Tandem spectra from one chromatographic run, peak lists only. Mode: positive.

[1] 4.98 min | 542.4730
strong (>30%): 507.3379 495.3178 475.4084 461.3914 225.0070
medium (5-30%): 525.4388 525.4205 507.4614 507.4312 501.3388 495.2785 493.4207 415.3848 88.1164

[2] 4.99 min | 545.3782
strong (>30%): 545.3817 485.3630
medium (5-30%): 527.4719 527.3755 512.3776 485.3389 467.3298 445.3530 59.0617

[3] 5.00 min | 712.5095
strong (>30%): 712.5109
medium (5-30%): 695.4293 88.1124
weak (<5%): 322.3029

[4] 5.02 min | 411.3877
strong (>30%): 394.3821 393.3900 379.3718 366.3734
medium (5-30%): 351.3082 234.2337 181.1425 150.0342 139.1440 88.1107
weak (<5%): 59.0685

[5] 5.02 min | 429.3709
strong (>30%): 429.3698 165.0896
medium (5-30%): 205.1217 137.0959
weak (<5%): 412.3825

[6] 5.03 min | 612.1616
strong (>30%): 612.1530 355.0721 281.0540
medium (5-30%): 505.0829 371.1082 355.0866 297.0774 223.0577
weak (<5%): 487.0517

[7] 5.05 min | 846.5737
strong (>30%): 829.5040 787.4833
medium (5-30%): 828.5957 786.3972 773.4607 663.5081 663.4793 645.5046 456.3201 455.3216 414.2638 219.1749 184.0680
weak (<5%): 184.0773

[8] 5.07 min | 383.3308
strong (>30%): 383.3289 301.1418
weak (<5%): 247.2458 159.1224 123.1166

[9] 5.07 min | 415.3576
strong (>30%): 415.3537
medium (5-30%): 398.3751 366.3454 341.3098 205.1175 191.1049 177.0887 165.0878 151.0743
weak (<5%): 398.3512 123.0858 119.0892 102.1275 88.1143

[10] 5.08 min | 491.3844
strong (>30%): 491.3869
medium (5-30%): 59.0626
weak (<5%): 473.4444 101.1208 101.1090 101.0747 100.1107 59.0729

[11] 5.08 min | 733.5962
strong (>30%): 675.5419
medium (5-30%): 733.5909 184.0721

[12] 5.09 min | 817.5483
strong (>30%): 817.5442 688.3920
medium (5-30%): 800.5226 744.4656 744.4374 713.4886 632.3273 576.2666 526.2896 470.2288 219.1722
weak (<5%): 757.5479 697.5246 163.1104

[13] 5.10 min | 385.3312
strong (>30%): 368.3713 367.3308 355.7276 353.2993 143.0707 129.0530 111.0462 88.1134
medium (5-30%): 364.7332 327.1994 268.2754 149.1033 115.0730 59.0674

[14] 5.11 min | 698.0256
strong (>30%): 638.4530 514.4589
medium (5-30%): 698.0265 639.4562 515.4614

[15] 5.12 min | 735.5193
strong (>30%): 677.5457
medium (5-30%): 705.4996 697.5519 697.5048 676.5477 676.5213 616.1727 184.0735
weak (<5%): 638.4569 617.1832 457.3101

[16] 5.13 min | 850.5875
strong (>30%): 850.5909 832.5814
medium (5-30%): 184.0723
weak (<5%): 791.5235

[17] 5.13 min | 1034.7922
strong (>30%): 1034.7775 698.5504 697.5325
medium (5-30%): 697.5670 644.2832 638.4462
weak (<5%): 643.2966 638.4617

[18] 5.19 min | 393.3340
strong (>30%): 151.0292 150.0257 149.0229
medium (5-30%): 281.1626 280.1617 169.0395 168.0375 167.0354 71.0858

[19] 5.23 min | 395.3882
strong (>30%): 395.3885
medium (5-30%): 377.3328 335.3222 111.0866 84.0838 58.0702 57.0694
weak (<5%): 95.0843

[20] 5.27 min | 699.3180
strong (>30%): 640.4905 640.4648 640.4460 184.0734

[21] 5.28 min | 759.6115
strong (>30%): 701.5596
medium (5-30%): 759.6115 184.0719

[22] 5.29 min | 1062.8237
strong (>30%): 1062.8143 723.5416 701.5634
medium (5-30%): 724.5399 664.4547 184.0725
weak (<5%): 702.5726 648.4999

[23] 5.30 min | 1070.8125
strong (>30%): 1070.8109
medium (5-30%): 720.5264
weak (<5%): 1064.9889 1012.6191 754.2333 724.5829 724.5411 723.5381 664.4474 184.0695

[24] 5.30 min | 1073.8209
strong (>30%): 1073.8115 723.5441
medium (5-30%): 664.4697
weak (<5%): 540.4850

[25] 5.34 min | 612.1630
strong (>30%): 612.1616 355.0695 297.0818 281.0505
medium (5-30%): 595.1358 373.0804 371.1013 299.0610 266.9986 223.0626 207.0314

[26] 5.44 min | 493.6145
strong (>30%): 475.4808 475.4519 433.3933 430.3755 392.2975 102.1270
medium (5-30%): 463.3790 445.3586 103.1315 103.1186 103.0842 102.0863 83.0828

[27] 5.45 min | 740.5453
strong (>30%): 740.5524 711.5418
medium (5-30%): 723.5255 722.4875 711.4974 705.5896 705.4884 681.4749 681.4479 557.4994 462.3890 184.0741 88.1139
weak (<5%): 652.4492

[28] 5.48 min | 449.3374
strong (>30%): 449.3423 59.0630
medium (5-30%): 431.3823
weak (<5%): 142.1613

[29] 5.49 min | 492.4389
strong (>30%): 429.3746 102.1289
medium (5-30%): 475.4108 475.3108 457.2824 447.3562 411.0829 289.1894
weak (<5%): 391.2794

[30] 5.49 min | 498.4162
strong (>30%): 498.4149 463.3815 211.0963 165.0907
medium (5-30%): 481.4638 481.4313 481.3956 463.4579 449.3923 193.0867

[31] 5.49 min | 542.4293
strong (>30%): 542.4260 114.0676
medium (5-30%): 525.3263 507.3383 507.3167 225.0062
weak (<5%): 525.4506 525.4312 253.0303 235.0363 235.0261 225.0208 165.0930

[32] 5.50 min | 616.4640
strong (>30%): 616.4678
medium (5-30%): 599.1523 599.1191 557.4042 557.3835 557.1565 359.0668 357.0647 299.0753 284.0457 283.0502 225.0585
weak (<5%): 358.0553 281.0556

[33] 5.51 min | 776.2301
strong (>30%): 776.2339 371.1022 355.0708
medium (5-30%): 741.1954 519.1382 503.1078 445.1204 429.0902 341.0181 297.0825 281.0518 266.9991 223.0641
weak (<5%): 415.0365

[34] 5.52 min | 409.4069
strong (>30%): 409.4018 392.2854 149.0226
medium (5-30%): 331.3311 279.1558 262.1516 167.0241 150.0349 150.0270 113.1320 57.0709
weak (<5%): 297.2780 95.0915

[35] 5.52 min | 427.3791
strong (>30%): 410.4084 315.2564 185.1141
medium (5-30%): 410.4195 315.2342 203.1273 165.0871 139.1153 121.0991 81.0714
weak (<5%): 71.0866

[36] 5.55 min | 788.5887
strong (>30%): 730.5379
medium (5-30%): 788.5891 184.0719

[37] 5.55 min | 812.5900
strong (>30%): 812.5948 754.5346
medium (5-30%): 794.6079 752.5196 184.0737

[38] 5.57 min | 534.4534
strong (>30%): 534.4589 88.1117
medium (5-30%): 419.2353 397.0420 256.2619 144.1164
weak (<5%): 517.3110 88.1223

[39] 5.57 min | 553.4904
strong (>30%): 553.4929 536.5027 446.1222 446.1019 441.2223 356.0805 282.0538 59.0632
medium (5-30%): 497.2750 440.1867 356.0551 355.0629 281.0547 281.0351

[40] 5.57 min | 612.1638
strong (>30%): 612.1578 355.0716 297.0818 281.0505
medium (5-30%): 595.1458 595.1254 487.0721 400.9919 373.0797 371.1027 299.0582 266.9966 223.0629 207.0349

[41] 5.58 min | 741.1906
strong (>30%): 741.1912 682.4839 558.4716 503.0928
medium (5-30%): 281.0617 281.0398

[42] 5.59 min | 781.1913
strong (>30%): 781.1920 184.0727
medium (5-30%): 185.0769
weak (<5%): 779.0858 746.1925 447.1187 373.1024 345.0194

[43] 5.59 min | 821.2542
strong (>30%): 821.2566
medium (5-30%): 762.4707 59.0637
weak (<5%): 763.5870 762.4339 761.4298 184.0674 60.0691

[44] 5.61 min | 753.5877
strong (>30%): 753.5825
medium (5-30%): 694.4538 570.4657 184.0721
weak (<5%): 735.5886 693.4783 693.4460 569.4427 548.4742 146.9849

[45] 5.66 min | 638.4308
strong (>30%): 638.4301 621.3090
medium (5-30%): 603.5329 565.2414 509.1906 88.1138

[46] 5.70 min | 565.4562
strong (>30%): 565.4524 489.3894
medium (5-30%): 429.3646 427.3514 59.0619
weak (<5%): 345.2645

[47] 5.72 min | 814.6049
strong (>30%): 814.5983 756.5531
medium (5-30%): 184.0730

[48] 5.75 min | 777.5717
strong (>30%): 757.5529 756.5552 184.0732
medium (5-30%): 742.2000 726.5645 725.5514 719.5685 704.5786 520.1439 429.0862 371.0977 356.0678 355.0733 185.0758

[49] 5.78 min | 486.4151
strong (>30%): 486.4147 469.3929 353.3017 253.2896
medium (5-30%): 469.4289 451.4196 353.3186 199.0959 141.1648 101.0239 71.0870 57.0731
weak (<5%): 183.2078 85.1044

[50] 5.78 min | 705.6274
strong (>30%): 185.0762 184.0731
medium (5-30%): 687.5684 186.0777
weak (<5%): 703.3279

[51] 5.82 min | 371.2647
strong (>30%): 371.2631 362.2575
medium (5-30%): 264.2688 222.0239 162.9457 118.9179
weak (<5%): 361.1081 266.1559 236.2319 129.0605 104.1030 93.0679

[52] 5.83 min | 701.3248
strong (>30%): 184.0704

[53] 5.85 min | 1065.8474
strong (>30%): 1065.8469 725.5510 703.5681
medium (5-30%): 726.5367 703.5976 184.0700

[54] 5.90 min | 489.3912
strong (>30%): 489.3958 429.3713
medium (5-30%): 411.3593 401.3650 373.3212 345.2840 191.1411 177.0896 131.0888
weak (<5%): 331.2535 193.1583 165.0884

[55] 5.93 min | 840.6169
strong (>30%): 840.6174 782.5676
medium (5-30%): 184.0733

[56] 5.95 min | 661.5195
strong (>30%): 661.5288 520.5092
medium (5-30%): 643.5233 600.4584 502.5026 264.2664
weak (<5%): 643.5016 280.2582

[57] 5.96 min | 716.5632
strong (>30%): 716.5580
medium (5-30%): 698.5558 536.5024 518.4893 184.0723
weak (<5%): 575.4852 554.5224 506.4888 264.2693

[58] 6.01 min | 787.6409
strong (>30%): 729.5884
medium (5-30%): 184.0743

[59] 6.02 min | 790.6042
strong (>30%): 790.6003 732.5527
medium (5-30%): 184.0735
weak (<5%): 369.3529

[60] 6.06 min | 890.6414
strong (>30%): 832.5764
medium (5-30%): 890.6439 872.6799 807.5944 807.5659 806.5958 806.5574 184.0756
weak (<5%): 872.6240

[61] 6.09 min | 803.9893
strong (>30%): 784.5736 783.5905 783.5641 782.5676 745.4824 184.0725
medium (5-30%): 801.0186 782.6071 621.4853 413.2727 186.0741 185.0740

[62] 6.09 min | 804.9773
strong (>30%): 745.4742 621.4851
medium (5-30%): 783.5652 782.5601 781.5513 780.5450 746.4732 717.5919 599.5041 184.0734
weak (<5%): 622.4733 146.9823

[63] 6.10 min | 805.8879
strong (>30%): 184.0732
medium (5-30%): 803.9965 783.5704 782.5645 746.4775 622.4876
weak (<5%): 745.4803 621.4869

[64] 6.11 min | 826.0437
strong (>30%): 826.0475
medium (5-30%): 767.5679 478.3164 184.0724
weak (<5%): 806.5707 782.5947 767.5984 658.4631 551.3233 550.3432 550.3090 479.3434 478.3585

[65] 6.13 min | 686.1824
strong (>30%): 686.1793 371.0998 355.0685
medium (5-30%): 429.0879 297.0815 281.0514 266.9981 223.0638
weak (<5%): 669.1518 373.0769 341.0161 207.0321

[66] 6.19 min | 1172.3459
strong (>30%): 1172.3420 804.5551 782.5547 780.5540
medium (5-30%): 805.5389 804.5135 782.6066 782.5815 780.5854 758.5892 758.5623 745.4648 621.5043 184.0764

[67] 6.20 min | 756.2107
strong (>30%): 184.0718
medium (5-30%): 185.0756 124.9968

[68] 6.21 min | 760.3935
strong (>30%): 185.0757 184.0727
medium (5-30%): 758.1473 186.0773
weak (<5%): 124.9997

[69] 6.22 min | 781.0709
strong (>30%): 722.4827 721.4756 597.4821 575.5061 184.0714
medium (5-30%): 760.5665 759.5723 758.5959 758.5547 598.4901 576.5089 146.9827
weak (<5%): 761.5795

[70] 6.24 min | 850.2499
strong (>30%): 850.2481 355.0694
medium (5-30%): 815.2057 503.1066 445.1194 429.0907 371.1003 341.0161 281.0503
weak (<5%): 577.1244 519.1384 297.0809 266.9973 223.0641

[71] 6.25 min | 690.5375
strong (>30%): 690.5381
medium (5-30%): 549.4868 184.0740

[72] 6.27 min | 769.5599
strong (>30%): 758.5667 184.0723
medium (5-30%): 721.4763 597.4753 185.0757
weak (<5%): 759.5819

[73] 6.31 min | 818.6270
strong (>30%): 760.5788 184.0733
medium (5-30%): 810.5884 806.5743 785.5826 784.5835 759.5845 759.5326
weak (<5%): 747.4861 629.5561

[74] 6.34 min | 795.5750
strong (>30%): 784.5850
medium (5-30%): 623.5016 184.0728
weak (<5%): 785.5750 747.4835

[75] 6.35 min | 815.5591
strong (>30%): 759.5892 759.5554 758.5744 755.4672 630.5555 528.3428 184.0721
medium (5-30%): 798.5523 756.5003 674.4366 629.5850 629.5284 526.3300 502.3185

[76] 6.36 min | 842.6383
strong (>30%): 842.6313 784.5840
medium (5-30%): 184.0729

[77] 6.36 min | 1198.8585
strong (>30%): 1198.8499 807.5717 806.5635
medium (5-30%): 808.5780 784.5941
weak (<5%): 830.5619 805.5273 747.4778

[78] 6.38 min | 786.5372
strong (>30%): 185.0764 184.0733
medium (5-30%): 784.0776 186.0781
weak (<5%): 125.0000

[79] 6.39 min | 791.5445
strong (>30%): 650.5170 184.0726
medium (5-30%): 649.5189 185.0748

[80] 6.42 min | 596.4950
strong (>30%): 596.4887 579.4628 561.4501 309.1700
medium (5-30%): 533.4465 477.3922 291.1555 225.1109 207.0999 165.0900
weak (<5%): 533.4772 421.3305 211.0952 179.1054

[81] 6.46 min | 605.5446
strong (>30%): 605.5514
medium (5-30%): 575.3005 428.2693 428.2527 427.2556
weak (<5%): 570.4505 247.2390 247.0600 133.1003 69.0720

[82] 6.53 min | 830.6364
strong (>30%): 772.5834
medium (5-30%): 184.0743

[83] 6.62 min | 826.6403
strong (>30%): 826.6311 768.5842
medium (5-30%): 766.5867 184.0736
weak (<5%): 766.5654

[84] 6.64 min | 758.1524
strong (>30%): 184.0734
weak (<5%): 185.0761

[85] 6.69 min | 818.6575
strong (>30%): 760.5839 184.0731

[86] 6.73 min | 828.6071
strong (>30%): 828.6069
medium (5-30%): 770.6021 184.0728
weak (<5%): 786.5954 769.5175

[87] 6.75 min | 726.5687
strong (>30%): 585.5253 337.2744
medium (5-30%): 390.2759

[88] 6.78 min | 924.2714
strong (>30%): 924.2657
medium (5-30%): 889.2307 445.1185 429.0867 371.1015 355.0700 341.0189 281.0502
weak (<5%): 577.1280 519.1349 503.1094 297.0806 267.0006 223.0643

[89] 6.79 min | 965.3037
strong (>30%): 965.2938
medium (5-30%): 786.5917
weak (<5%): 59.0630

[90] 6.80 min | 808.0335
strong (>30%): 788.6038 787.6064 786.5984 749.5068 625.5193 184.0734
medium (5-30%): 603.5339
weak (<5%): 146.9860

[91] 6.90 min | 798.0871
strong (>30%): 184.0725
medium (5-30%): 798.0798 787.6050 786.6028 738.4912 185.0761
weak (<5%): 124.9994

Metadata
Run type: pooled QC
Method: positive mode QTOF lipidomics
Study: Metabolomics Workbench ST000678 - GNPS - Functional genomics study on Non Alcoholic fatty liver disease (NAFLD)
